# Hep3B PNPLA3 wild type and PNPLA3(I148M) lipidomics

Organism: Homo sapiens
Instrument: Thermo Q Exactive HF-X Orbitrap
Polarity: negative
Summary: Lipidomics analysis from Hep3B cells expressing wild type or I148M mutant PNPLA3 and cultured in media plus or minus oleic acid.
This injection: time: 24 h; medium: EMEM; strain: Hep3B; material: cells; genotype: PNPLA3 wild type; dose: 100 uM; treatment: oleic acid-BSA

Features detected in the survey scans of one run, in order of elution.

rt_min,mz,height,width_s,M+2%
15.07,783.6379,1.1e5,16,-
15.07,873.6762,9.6e4,17,-
15.07,650.5734,9.2e4,7,-
15.07,680.6202,6.3e4,7,-
15.09,784.5871,2.8e5,13,-
15.09,1194.7751,2.5e5,7,35
15.09,692.5844,5.6e4,5,-
15.09,1193.7893,5.3e4,7,-
15.09,1347.8137,4.5e4,5,-
15.09,1262.7613,3.9e4,5,-
15.10,1288.7370,1.0e5,6,28
15.10,629.4918,8.1e4,5,-
15.10,1234.0426,6.8e4,5,-
15.10,1142.7342,5.7e4,7,63
15.10,210.8837,5.5e4,13,-
15.10,556.8812,4.9e4,14,-
15.10,1047.6226,4.1e4,11,-
15.12,911.6488,2.3e5,21,18
15.12,325.1843,1.8e5,340,-
15.12,1106.7564,1.6e5,7,-
15.12,514.8933,1.6e5,10,-
15.12,613.5055,9.7e4,5,-
15.12,866.6304,8.3e4,18,-
15.12,1204.7929,7.2e4,7,-
15.12,488.8937,5.9e4,8,-
15.12,527.3382,5.7e4,12,-
15.12,739.5549,5.7e4,5,-
15.12,681.6187,5.4e4,14,-
15.12,521.4941,4.8e4,11,-
15.12,1385.8546,4.1e4,10,-
15.12,451.4525,3.7e4,8,-
15.13,454.4350,1.2e5,12,-
15.13,846.6701,9.0e4,16,-
15.13,299.2592,8.9e4,10,-
15.13,248.8850,8.5e4,11,-
15.13,336.9418,7.3e4,9,-
15.13,852.5749,7.0e4,10,-
15.13,715.5522,7.0e4,5,-
15.13,732.5546,6.1e4,9,-
15.13,394.8924,5.9e4,9,-
15.13,576.8636,5.5e4,8,-
15.13,250.1092,5.1e4,10,-
15.13,309.1711,4.9e4,13,-
15.13,745.5607,4.6e4,24,-
15.13,483.4695,4.5e4,12,-
15.13,326.9049,4.4e4,5,-
15.13,541.4833,4.3e4,14,-
15.13,243.1964,4.2e4,14,-
15.13,741.5688,4.1e4,8,-
15.13,504.9366,4.0e4,11,-
15.13,229.1806,3.7e4,13,-
15.13,362.8754,3.5e4,12,-
15.15,709.6470,2.3e5,12,16
15.15,1260.0586,1.8e5,6,46
15.15,294.9531,1.7e5,9,-
15.15,395.3895,1.5e5,6,-
15.15,581.5272,1.4e5,12,-
15.15,214.4746,8.5e4,11,-
15.15,757.6475,8.4e4,8,-
15.15,255.2330,7.2e4,10,-
15.15,898.5806,6.6e4,14,-
15.15,773.6421,6.1e4,10,-
15.15,508.8764,6.1e4,11,-
15.15,579.5725,5.7e4,13,-
15.15,550.8644,5.3e4,9,-
15.15,315.2541,5.2e4,12,-
15.15,257.2121,5.0e4,10,-
15.15,369.3374,4.9e4,10,-
15.15,1008.9016,4.9e4,11,-
15.15,348.9542,4.9e4,35,-
15.15,265.1478,4.9e4,11,-
15.15,283.1917,4.5e4,17,-
15.15,329.2335,4.5e4,17,-
15.15,479.4469,3.7e4,12,-
15.16,232.9864,3.2e5,13,-
15.16,509.4940,3.2e5,12,-
15.16,701.5845,2.9e5,8,-
15.16,264.9345,2.6e5,10,-
15.16,311.1687,2.5e5,315,-
15.16,446.9059,2.4e5,9,-
15.16,226.9656,2.4e5,11,18
15.16,425.4003,2.1e5,10,-
15.16,682.5287,2.0e5,8,-
15.16,304.9141,1.9e5,11,-
15.16,610.5614,1.5e5,12,-
15.16,277.1446,1.5e5,11,-
15.16,368.9617,1.2e5,11,-
15.16,1314.0643,1.2e5,6,50
15.16,411.3846,1.2e5,10,-
15.16,221.1545,1.1e5,13,-
15.16,288.9365,1.1e5,8,-
15.16,551.5414,1.0e5,12,-
15.16,204.9702,9.6e4,8,-
15.16,440.8885,9.1e4,8,-
15.16,404.9294,9.0e4,10,-
15.16,332.9220,9.0e4,8,-
15.16,283.2644,9.0e4,10,-
15.16,313.2386,8.6e4,11,-
15.16,300.9745,8.5e4,9,-
15.16,285.2072,8.3e4,8,-
15.16,706.5995,8.2e4,5,-
15.16,733.5240,8.0e4,5,-
15.16,267.0100,7.9e4,8,-
15.16,372.9016,7.7e4,9,-
15.16,281.2488,6.5e4,9,-
15.16,311.2230,6.3e4,14,-
15.16,396.8910,6.3e4,5,-
15.16,455.4109,6.0e4,14,-
15.16,242.1761,5.8e4,14,-
15.16,243.1601,5.4e4,16,-
15.16,507.4784,5.3e4,9,-
15.16,468.8968,5.2e4,10,-
15.16,465.4313,5.0e4,8,-
15.16,482.8767,4.7e4,12,-
15.16,890.5886,4.3e4,16,-
15.16,471.4041,4.3e4,11,-
15.16,414.8896,4.2e4,6,-
15.16,794.4133,4.2e4,5,-
15.16,466.8998,4.1e4,7,-
15.16,685.5893,4.0e4,14,-
15.16,328.9040,3.8e4,5,-
15.16,436.9490,3.8e4,6,-
15.16,437.4362,3.8e4,6,-
15.16,333.9382,3.7e4,7,-
15.16,420.9059,3.6e4,8,-
15.16,497.4397,3.6e4,12,-
15.16,618.8515,3.6e4,9,-
15.16,497.4585,3.6e4,10,-
15.18,481.3325,3.0e5,11,-
15.18,655.5081,2.8e5,7,40
15.18,439.4157,2.7e5,10,-
15.18,228.9055,2.5e5,34,-
15.18,523.5096,2.3e5,10,-
15.18,362.9414,1.8e5,8,-
15.18,708.5474,1.7e5,6,-
15.18,537.5253,1.6e5,11,-
15.18,236.1053,1.5e5,11,-
15.18,499.4355,1.5e5,14,-
15.18,397.3687,1.2e5,12,-
15.18,473.2827,1.2e5,17,-
15.18,212.9105,1.2e5,38,-
15.18,765.5705,1.2e5,7,-
15.18,203.0598,1.0e5,26,-
15.18,761.6059,9.9e4,4,-
15.18,511.4735,9.5e4,15,-
15.18,754.5763,9.2e4,10,-
15.18,1340.0669,8.8e4,4,-
15.18,565.5569,7.8e4,11,-
15.18,727.5999,7.7e4,8,-
15.18,539.5050,7.2e4,12,-
15.18,269.2124,6.6e4,12,-
15.18,485.4199,6.5e4,13,-
15.18,239.0923,6.3e4,16,-
15.18,400.9093,6.2e4,11,-
15.18,271.2281,6.1e4,14,-
15.18,795.4128,5.9e4,5,-
15.18,430.9300,5.6e4,13,-
15.18,462.8802,5.4e4,8,-
15.18,220.1467,5.4e4,12,-
15.18,424.9119,5.4e4,9,-
15.18,402.9848,5.3e4,8,-
15.18,268.9543,5.3e4,5,-
15.18,295.2278,5.2e4,12,-
15.18,398.9123,5.2e4,6,-
15.18,247.8194,5.1e4,11,-
15.18,525.4705,4.9e4,13,-
15.18,530.8675,4.8e4,9,-
15.18,567.5365,4.8e4,14,-
15.18,593.5883,4.7e4,12,-
15.18,457.3884,4.6e4,12,-
15.18,274.9768,4.4e4,16,-
15.18,306.9192,4.4e4,9,-
15.18,326.1876,4.3e4,46,-
15.18,462.3227,4.2e4,15,-
15.18,215.1650,4.0e4,15,-
15.18,974.6214,4.0e4,14,-
15.18,723.6266,3.9e4,5,-
15.18,374.9067,3.8e4,7,-
15.19,906.6354,2.5e5,7,-
15.19,329.0327,2.3e5,46,-
15.19,452.9228,2.2e5,10,-
15.19,527.4669,1.8e5,15,-
15.19,520.9102,1.6e5,13,-
15.19,743.5953,1.5e5,11,-
15.19,555.4989,1.0e5,15,-
15.19,826.5594,9.4e4,16,-
15.19,583.5304,9.2e4,14,-
15.19,297.2435,8.8e4,11,-
15.19,409.3114,7.3e4,13,-
15.19,334.9973,6.7e4,8,-
15.19,493.4630,6.6e4,11,-
15.19,1395.8717,6.0e4,6,-
15.19,211.0973,5.8e4,19,-
15.19,383.3533,5.6e4,10,-
15.19,814.6417,5.0e4,14,-
15.19,229.1444,4.9e4,15,-
15.19,355.3218,4.0e4,5,-
15.19,536.8844,3.9e4,11,-
15.19,472.9175,3.9e4,7,-
15.19,303.9137,3.7e4,8,-
